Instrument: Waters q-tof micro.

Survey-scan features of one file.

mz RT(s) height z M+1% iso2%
916.682 441 1.5e3 1 72 -
921.762 442 1.8e3 - - -
896.764 442 1.6e3 - - -
1030.820 442 1.5e3 - - -
900.712 442 1.4e3 - - -
996.803 442 2.1e3 1 79 46
941.711 442 1.8e3 - - -
722.512 442 1.6e3 - - -
834.729 442 4.8e3 - - -
934.877 442 1.9e3 1 66 -
1085.888 442 1.4e3 - - -
698.668 442 1.4e3 - - -
862.706 442 1.9e3 - - -
703.616 442 1.7e3 - - -
833.728 443 8.8e3 - - -
862.716 443 2.0e3 - - -
797.665 443 1.2e4 1 59 17
821.742 443 2.7e3 - - -
975.741 443 2.3e3 - - -
808.709 443 2.2e3 - - -
996.820 443 1.6e3 1 67 77
813.637 443 1.1e4 1 55 23
970.787 443 5.2e3 - - -
807.719 443 7.7e3 1 60 18
1084.866 443 3.5e3 1 63 -
976.749 443 2.5e3 1 36 -
991.717 444 3.1e3 1 66 25
842.716 444 1.4e3 - - -
721.507 444 3.0e3 - - -
808.745 444 2.0e3 - - -
993.730 444 1.5e3 - - -
781.702 444 2.9e3 1 39 -
972.794 444 2.4e3 1 60 -
745.633 445 7.1e3 1 47 11
944.773 445 4.4e3 1 65 -
1068.354 445 1.9e3 - - -
949.728 445 1.9e3 - - -
941.717 445 1.4e3 - - -
761.606 445 6.3e3 1 47 21
894.762 445 3.8e3 - - -
965.700 445 2.3e3 - - -
1069.355 445 2.2e3 - - -
874.700 445 1.5e3 - - -
769.702 445 2.1e3 - - -
1070.345 445 1.9e3 1 78 -
967.715 445 1.4e3 - - -
839.654 445 5.6e3 1 61 26
859.750 445 4.0e3 - - -
846.712 445 1.9e3 - - -
815.633 445 1.7e3 - - -
969.821 446 1.0e4 1 61 -
823.680 446 4.9e3 1 56 -
973.812 446 1.9e3 - - -
1020.832 446 2.1e3 - - -
772.662 446 2.6e3 - - -
886.748 446 1.5e3 - - -
603.537 447 2.7e3 - - -
547.472 447 2.5e3 - - -
964.771 447 1.6e3 1 53 -
882.757 447 1.5e3 1 67 -
370.368 447 1.4e3 - - -
968.806 447 9.6e3 - - -
1056.837 447 5.2e3 1 66 -
846.740 447 4.7e3 - - -
994.822 447 2.4e3 1 67 -
1020.843 447 2.2e3 - - -
772.642 447 1.4e3 - - -
865.668 447 3.6e3 1 56 30
760.586 447 1.6e3 1 65 -
875.704 448 2.3e3 - - -
949.801 448 2.0e3 - - -
708.508 448 1.5e3 - - -
632.474 448 1.4e3 - - -
912.782 448 2.3e3 1 53 -
961.800 448 5.2e3 1 74 -
859.749 448 2.9e3 - - -
1032.850 448 2.7e3 - - -
549.487 448 2.2e3 1 43 -
601.520 448 7.6e3 - - -
925.728 448 6.0e3 1 59 -
941.701 448 5.7e3 1 76 36
577.514 448 3.1e3 1 21 -
631.469 448 2.9e3 - - -
850.690 448 1.7e3 - - -
722.514 448 1.4e3 - - -
615.496 448 1.4e3 - - -
845.742 448 6.6e3 - - -
899.712 448 6.0e3 1 63 -
885.764 448 3.2e3 - - -
937.796 449 2.4e3 - - -
873.694 449 1.8e3 - - -
889.678 449 1.7e3 - - -
924.801 449 1.6e3 - - -
918.711 449 1.5e3 - - -
915.686 449 6.3e3 1 64 -
603.533 449 3.1e3 - - -
602.522 449 2.8e3 - - -
866.672 449 2.4e3 - - -
998.812 449 1.4e3 - - -
868.741 449 5.3e3 - - -
935.782 449 4.9e3 1 81 -
790.547 449 1.5e3 - - -
940.807 449 2.1e3 - - -
874.705 449 1.7e3 - - -
917.765 449 1.6e3 - - -
890.672 449 1.4e3 - - -
914.795 450 3.2e3 1 64 86
869.738 450 2.9e3 - - -
999.817 450 1.7e3 1 97 56
892.673 450 1.6e3 - - -
1006.812 450 1.5e3 - - -
908.777 450 1.4e3 - - -
860.756 450 1.4e3 1 40 -
917.692 450 3.5e3 - - -
909.763 450 2.0e3 1 65 -
1013.829 450 1.9e3 - - -
938.793 450 1.4e3 - - -
891.682 450 3.9e3 - - -
911.779 450 3.2e3 - - -
993.732 450 2.6e3 1 69 -
975.813 450 1.7e3 - - -
949.802 450 2.3e3 - - -
724.675 450 1.5e3 1 52 -
972.803 451 5.9e3 1 86 58
886.768 451 2.3e3 1 37 -
790.558 451 2.1e3 1 52 -
917.788 451 1.8e3 - - -
1014.835 451 1.4e3 - - -
987.812 451 3.2e3 - - -
729.637 451 1.5e3 - - -
793.704 451 1.4e3 - - -
967.715 451 5.1e3 1 62 -
917.701 451 3.6e3 1 68 26
943.709 451 2.3e3 - - -
892.688 451 2.3e3 - - -
902.731 451 2.0e3 - - -
848.749 451 1.7e3 - - -
1059.875 451 1.5e3 - - -
951.743 451 5.1e3 1 68 27
988.812 451 2.4e3 - - -
875.710 452 4.6e3 - - -
937.787 452 2.1e3 - - -
808.727 452 1.7e3 - - -
961.834 452 1.5e3 - - -
850.700 452 3.4e3 1 23 -
710.542 452 1.4e3 - - -
844.740 452 9.0e3 - - -
1058.850 452 3.6e3 1 62 33
709.525 452 3.0e3 - - -
873.764 452 1.6e3 - - -
846.734 452 4.0e3 - - -
693.558 452 3.8e3 1 54 -
688.603 452 3.4e3 1 64 -
876.711 452 2.6e3 1 41 -
827.647 452 1.6e3 1 41 -
849.696 452 4.5e3 - - -
807.726 452 3.4e3 - - -
811.681 452 2.3e3 1 54 22
977.755 452 2.3e3 - - -
1010.855 452 2.0e3 - - -
801.633 452 1.5e3 1 49 -
785.659 453 2.9e3 1 56 -
1033.822 453 1.5e3 - - -
780.708 453 6.4e3 1 56 22
811.672 453 2.1e3 1 60 -
888.778 453 2.7e3 1 81 -
1010.835 454 2.5e3 - - -
833.736 454 2.3e3 - - -
755.689 454 1.9e3 - - -
759.645 454 1.4e3 - - -
1032.837 454 7.2e3 1 59 -
901.725 454 3.4e3 1 55 -
927.737 454 3.0e3 1 52 -
754.695 454 2.7e3 - - -
849.682 454 1.9e3 - - -
858.754 454 1.6e3 - - -
149.024 454 5.5e3 1 10 -
338.343 454 4.5e3 - - -
859.753 454 2.0e3 - - -
703.620 454 1.5e3 1 48 -
960.813 454 1.4e3 1 73 -
1034.850 454 8.3e3 1 65 21
832.737 454 3.6e3 - - -
1008.836 454 1.2e4 1 64 -
806.722 454 4.5e3 - - -
383.350 454 2.9e3 1 32 -
1004.806 454 2.2e3 1 50 -
978.771 455 2.0e3 - - -
698.658 455 1.8e3 - - -
884.775 455 1.4e3 - - -
902.729 455 2.0e3 - - -
917.698 455 1.4e3 - - -
1060.856 455 1.3e3 - - -
664.457 455 5.3e3 - - -
998.814 455 1.8e3 1 78 -
109.101 457 7.9e3 - - -
205.195 457 9.0e3 1 19 -
95.086 457 5.6e3 - - -
313.289 457 5.2e3 - - -
261.258 457 3.7e3 - - -
